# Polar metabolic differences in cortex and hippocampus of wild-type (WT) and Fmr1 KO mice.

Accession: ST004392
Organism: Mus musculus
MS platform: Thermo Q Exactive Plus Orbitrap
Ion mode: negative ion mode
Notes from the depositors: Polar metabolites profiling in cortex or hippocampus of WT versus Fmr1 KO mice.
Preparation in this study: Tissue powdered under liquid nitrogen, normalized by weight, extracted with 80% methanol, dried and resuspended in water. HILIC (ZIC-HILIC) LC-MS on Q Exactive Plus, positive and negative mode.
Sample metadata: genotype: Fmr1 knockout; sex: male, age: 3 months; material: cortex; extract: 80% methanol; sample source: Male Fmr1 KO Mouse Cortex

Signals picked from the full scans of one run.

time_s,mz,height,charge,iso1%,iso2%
619,80.963,5.6e4,-,-,-
619,138.019,4.0e4,-,-,-
619,202.072,3.9e4,-,-,-
619,244.046,6.4e4,-,-,-
619,609.180,4.1e4,-,-,-
619,629.156,3.1e4,-,-,-
621,666.142,2.9e5,-,-,-
621,535.586,1.7e5,2,35,-
621,200.056,1.3e5,-,-,-
621,548.044,8.1e4,1,21,-
621,108.037,7.3e4,-,-,-
621,110.035,6.1e4,-,-,-
621,121.518,5.6e4,-,-,-
621,638.147,4.1e4,-,-,-
621,259.094,3.7e4,-,-,-
621,94.028,3.4e4,-,-,-
621,481.001,3.1e4,-,-,-
621,71.268,3.0e4,-,-,-
621,221.154,2.9e4,-,-,-
621,622.081,2.2e5,-,-,-
621,601.244,8.6e4,-,-,-
621,688.124,5.9e4,-,-,-
621,350.103,4.9e4,-,-,-
621,511.105,3.8e4,-,-,-
621,495.111,3.3e4,-,-,-
622,74.992,5.3e4,-,-,-
622,195.991,4.9e4,-,-,-
622,152.001,3.4e4,-,-,-
622,164.115,3.4e4,-,-,-
622,303.117,2.8e4,-,-,-
622,513.022,6.3e4,-,-,-
622,500.083,3.7e4,-,-,-
622,381.061,3.3e4,-,-,-
622,415.066,3.0e4,-,-,-
623,285.060,7.6e4,-,-,-
623,184.976,3.4e4,-,-,-
623,489.040,3.0e4,-,-,-
624,325.065,1.5e5,1,17,-
625,121.028,2.8e5,-,-,-
625,206.038,1.3e5,-,-,-
625,318.094,5.4e4,-,-,-
625,115.044,3.6e4,-,-,-
625,536.586,3.0e4,-,-,-
625,370.978,1.9e5,-,-,-
625,623.083,6.0e4,-,-,-
625,644.294,3.8e4,-,-,-
626,423.042,7.2e4,-,-,-
626,173.117,4.1e4,-,-,-
626,133.991,2.9e4,-,-,-
627,585.096,4.1e4,-,-,-
627,459.066,3.7e4,-,-,-
628,125.023,3.0e5,-,-,-
628,569.239,8.5e4,-,-,-
628,127.050,4.0e4,-,-,-
628,137.060,3.4e4,-,-,-
628,259.008,3.4e4,-,-,-
628,147.048,2.9e4,-,-,-
628,257.078,1.2e5,1,12,-
628,349.054,5.9e4,-,-,-
629,445.015,2.8e5,1,11,-
629,402.011,2.2e5,-,-,-
629,535.118,1.5e5,-,-,-
629,254.991,1.2e5,-,-,-
629,137.039,6.7e4,-,-,-
629,461.082,6.1e4,-,-,-
629,657.096,4.6e4,-,-,-
629,716.063,4.2e4,-,-,-
629,332.021,3.0e4,-,-,-
629,297.071,8.9e4,1,16,-
631,545.103,2.0e5,1,22,-
631,187.024,5.3e4,-,-,-
631,113.023,3.8e4,-,-,-
631,94.029,3.3e4,-,-,-
631,242.015,3.1e4,-,-,-
631,105.018,2.9e4,-,-,-
631,295.228,2.9e4,-,-,-
631,373.065,4.6e4,-,-,-
632,366.937,3.8e4,-,-,-
632,475.061,9.9e4,1,18,-
632,395.047,4.1e4,-,-,-
632,288.959,3.1e4,-,-,-
632,536.122,3.0e4,-,-,-
634,306.908,7.1e4,-,-,-
634,126.055,3.2e4,-,-,-
634,416.966,8.5e4,-,-,-
634,549.098,5.5e4,1,20,-
634,566.106,3.4e4,-,-,-
634,334.880,3.4e4,-,-,-
635,121.040,2.3e5,-,-,-
635,145.051,1.5e5,-,-,-
635,131.035,1.2e5,-,-,-
635,91.029,1.1e5,-,-,-
635,105.045,1.0e5,-,-,-
635,121.051,8.6e4,-,-,-
635,118.040,8.6e4,-,-,-
635,134.035,8.6e4,-,-,-
635,243.062,8.5e4,-,-,-
635,501.042,7.1e4,1,19,-
635,378.981,6.6e4,-,-,-
635,162.957,6.1e4,-,-,-
